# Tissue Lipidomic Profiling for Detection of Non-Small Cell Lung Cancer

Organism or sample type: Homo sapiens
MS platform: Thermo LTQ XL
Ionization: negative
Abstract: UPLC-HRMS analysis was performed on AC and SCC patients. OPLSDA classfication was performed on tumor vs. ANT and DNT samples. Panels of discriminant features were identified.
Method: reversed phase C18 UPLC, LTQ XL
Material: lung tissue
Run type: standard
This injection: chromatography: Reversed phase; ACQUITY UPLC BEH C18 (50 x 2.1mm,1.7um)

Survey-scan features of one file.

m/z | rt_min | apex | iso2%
532.925 | 3.20 | 6.5e4 | -
134.035 | 3.26 | 3.6e5 | -
698.911 | 3.26 | 1.2e5 | -
117.019 | 3.26 | 9.4e4 | -
112.984 | 3.27 | 9.8e6 | -
130.040 | 3.27 | 3.8e5 | -
117.019 | 3.31 | 8.9e4 | -
126.904 | 3.37 | 1.2e6 | -
144.019 | 3.37 | 2.7e5 | -
109.039 | 3.39 | 3.3e5 | -
140.070 | 3.41 | 3.2e5 | -
117.019 | 3.41 | 8.8e4 | -
146.035 | 3.55 | 3.2e5 | -
140.070 | 3.55 | 3.1e5 | -
134.035 | 3.69 | 3.2e5 | -
142.040 | 3.73 | 2.8e5 | -
122.035 | 3.73 | 2.1e5 | -
126.904 | 3.74 | 1.4e6 | -
112.984 | 3.76 | 1.0e7 | -
107.024 | 3.76 | 5.0e5 | -
146.035 | 3.76 | 3.4e5 | -
126.904 | 3.84 | 1.3e6 | -
134.035 | 3.84 | 3.4e5 | -
117.019 | 3.90 | 9.9e4 | -
107.024 | 3.92 | 4.8e5 | -
821.528 | 3.92 | 1.3e5 | -
822.531 | 3.98 | 8.2e4 | -
112.984 | 4.04 | 9.3e6 | -
134.035 | 4.08 | 3.4e5 | -
140.070 | 4.08 | 3.1e5 | -
142.040 | 4.10 | 3.0e5 | -
146.035 | 4.12 | 3.4e5 | -
301.085 | 4.12 | 8.5e4 | -
134.035 | 4.20 | 3.7e5 | -
112.984 | 4.21 | 1.0e7 | -
117.019 | 4.21 | 8.9e4 | -
144.019 | 4.27 | 2.8e5 | -
742.548 | 4.27 | 6.3e4 | -
146.035 | 4.29 | 3.1e5 | -
126.904 | 4.35 | 1.4e6 | -
140.070 | 4.37 | 3.1e5 | -
112.984 | 4.41 | 9.5e6 | -
117.019 | 4.43 | 8.6e4 | -
142.040 | 4.49 | 2.9e5 | -
140.024 | 4.51 | 2.4e5 | -
112.984 | 4.53 | 9.7e6 | -
141.020 | 4.53 | 4.2e5 | -
160.841 | 4.57 | 1.5e5 | -
162.838 | 4.57 | 1.3e5 | -
231.931 | 4.57 | 8.2e4 | -
146.035 | 4.61 | 3.3e5 | -
117.019 | 4.63 | 9.6e4 | -
144.019 | 4.70 | 2.5e5 | -
117.019 | 4.70 | 7.0e4 | -
126.904 | 4.78 | 1.5e6 | -
112.984 | 4.80 | 9.9e6 | -
146.035 | 4.80 | 3.3e5 | -
140.070 | 4.80 | 3.3e5 | -
109.039 | 4.80 | 3.1e5 | -
144.019 | 4.80 | 2.4e5 | -
117.019 | 4.80 | 9.2e4 | -
134.035 | 4.90 | 3.1e5 | -
126.904 | 4.96 | 1.4e6 | -
112.984 | 5.14 | 9.7e6 | -
134.035 | 5.14 | 3.3e5 | -
217.835 | 5.14 | 8.9e4 | -
116.024 | 5.16 | 4.7e5 | -
146.035 | 5.16 | 3.6e5 | -
142.040 | 5.17 | 2.9e5 | -
160.841 | 5.23 | 9.7e4 | -
144.019 | 5.27 | 2.8e5 | -
112.984 | 5.29 | 9.2e6 | -
224.803 | 5.35 | 2.9e6 | -
226.801 | 5.35 | 2.0e6 | -
132.867 | 5.35 | 1.7e6 | -
316.739 | 5.35 | 1.5e6 | -
134.864 | 5.35 | 1.0e6 | -
318.737 | 5.35 | 6.8e5 | -
249.978 | 5.35 | 5.6e5 | -
136.862 | 5.35 | 5.3e5 | -
228.798 | 5.35 | 4.1e5 | -
162.838 | 5.35 | 4.0e5 | -
231.931 | 5.35 | 4.0e5 | -
210.883 | 5.35 | 2.9e5 | -
246.965 | 5.35 | 1.3e5 | -
155.873 | 5.35 | 1.3e5 | -
302.820 | 5.35 | 1.2e5 | -
205.918 | 5.35 | 9.8e4 | -
174.828 | 5.35 | 9.8e4 | -
215.837 | 5.37 | 1.7e5 | -
134.035 | 5.39 | 3.4e5 | -
140.070 | 5.41 | 3.1e5 | -
117.019 | 5.41 | 8.5e4 | -
112.984 | 5.45 | 9.5e6 | -
107.024 | 5.45 | 4.7e5 | -
140.070 | 5.51 | 3.1e5 | -
117.019 | 5.55 | 8.2e4 | -
142.040 | 5.59 | 2.7e5 | -
112.988 | 5.63 | 6.4e4 | -
117.019 | 5.70 | 7.7e4 | -
134.035 | 5.72 | 3.3e5 | -
126.904 | 5.76 | 1.5e6 | -
162.838 | 5.76 | 6.7e4 | -
146.035 | 5.78 | 3.3e5 | -
140.070 | 5.80 | 2.9e5 | -
117.019 | 5.82 | 8.4e4 | -
134.035 | 5.86 | 3.2e5 | -
126.904 | 5.92 | 1.5e6 | -
112.984 | 6.00 | 1.0e7 | -
117.019 | 6.02 | 8.4e4 | -
134.035 | 6.06 | 3.1e5 | -
231.931 | 6.15 | 1.3e5 | -
249.978 | 6.15 | 1.1e5 | -
187.941 | 6.15 | 5.7e4 | -
210.883 | 6.15 | 5.6e4 | -
142.040 | 6.23 | 2.6e5 | -
117.019 | 6.25 | 8.2e4 | -
144.056 | 6.27 | 2.2e5 | -
140.024 | 6.27 | 2.1e5 | -
262.044 | 6.27 | 5.7e4 | -
134.035 | 6.29 | 3.2e5 | -
112.988 | 6.31 | 6.5e4 | -
144.019 | 6.33 | 2.6e5 | -
109.039 | 6.35 | 3.1e5 | -
142.040 | 6.35 | 2.8e5 | -
112.984 | 6.39 | 9.7e6 | -
117.019 | 6.41 | 9.0e4 | -
134.035 | 6.43 | 3.5e5 | -
146.035 | 6.43 | 3.4e5 | -
112.984 | 6.49 | 9.3e6 | -
130.040 | 6.51 | 3.2e5 | -
112.984 | 6.62 | 9.3e6 | -
117.019 | 6.62 | 8.6e4 | -
107.024 | 6.66 | 5.0e5 | -
112.984 | 6.68 | 9.9e6 | -
134.035 | 6.68 | 3.6e5 | -
144.019 | 6.68 | 2.6e5 | -
126.904 | 6.70 | 1.5e6 | -
140.024 | 6.72 | 2.3e5 | -
144.056 | 6.78 | 1.9e5 | -
134.035 | 6.82 | 3.2e5 | -
112.984 | 6.88 | 9.4e6 | -
134.035 | 6.92 | 3.2e5 | -
140.070 | 6.92 | 3.2e5 | -
112.984 | 7.09 | 9.6e6 | -
126.904 | 7.09 | 1.5e6 | -
144.019 | 7.09 | 2.8e5 | -
117.019 | 7.15 | 8.2e4 | -
146.035 | 7.19 | 3.3e5 | -
109.039 | 7.21 | 2.9e5 | -
112.984 | 7.25 | 9.9e6 | -
134.035 | 7.25 | 3.3e5 | -
140.070 | 7.43 | 2.6e5 | -
140.024 | 7.43 | 2.2e5 | -
117.019 | 7.43 | 9.9e4 | -
134.035 | 7.52 | 3.3e5 | -
112.988 | 7.52 | 7.0e4 | -
663.569 | 7.54 | 5.4e4 | -
140.070 | 7.56 | 3.0e5 | -
117.019 | 7.56 | 9.3e4 | -
117.019 | 7.68 | 7.5e4 | -
112.984 | 7.72 | 1.0e7 | -
174.828 | 7.72 | 9.3e4 | -
130.040 | 7.74 | 3.3e5 | -
146.035 | 7.86 | 3.2e5 | -
142.040 | 7.86 | 2.8e5 | -
112.988 | 7.86 | 5.9e4 | -
134.035 | 7.90 | 3.3e5 | -
117.019 | 7.92 | 8.9e4 | -
134.035 | 7.97 | 3.7e5 | -
142.040 | 8.03 | 2.7e5 | -
109.039 | 8.07 | 2.8e5 | -
139.006 | 8.09 | 9.0e4 | -
117.019 | 8.13 | 9.2e4 | -
174.828 | 8.13 | 7.2e4 | -
231.931 | 8.15 | 1.2e5 | -
187.941 | 8.15 | 6.9e4 | -
160.841 | 8.17 | 1.8e5 | -
305.937 | 8.17 | 1.6e5 | -
162.838 | 8.17 | 1.4e5 | -
249.978 | 8.17 | 1.1e5 | -
235.926 | 8.17 | 7.3e4 | -
112.988 | 8.17 | 6.2e4 | -
174.828 | 8.21 | 7.5e4 | -
112.984 | 8.25 | 9.9e6 | -
126.904 | 8.25 | 1.5e6 | -
117.019 | 8.25 | 9.0e4 | -
112.984 | 8.39 | 9.8e6 | -
174.828 | 8.39 | 8.8e4 | -
146.035 | 8.40 | 3.3e5 | -
142.040 | 8.40 | 2.6e5 | -
144.019 | 8.42 | 2.8e5 | -
150.019 | 8.48 | 5.6e4 | -
112.984 | 8.50 | 9.4e6 | -
107.024 | 8.52 | 4.5e5 | -
174.828 | 8.54 | 7.4e4 | -
109.039 | 8.56 | 2.9e5 | -
117.019 | 8.56 | 1.1e5 | -
126.904 | 8.62 | 1.5e6 | -
128.009 | 8.62 | 3.7e5 | -
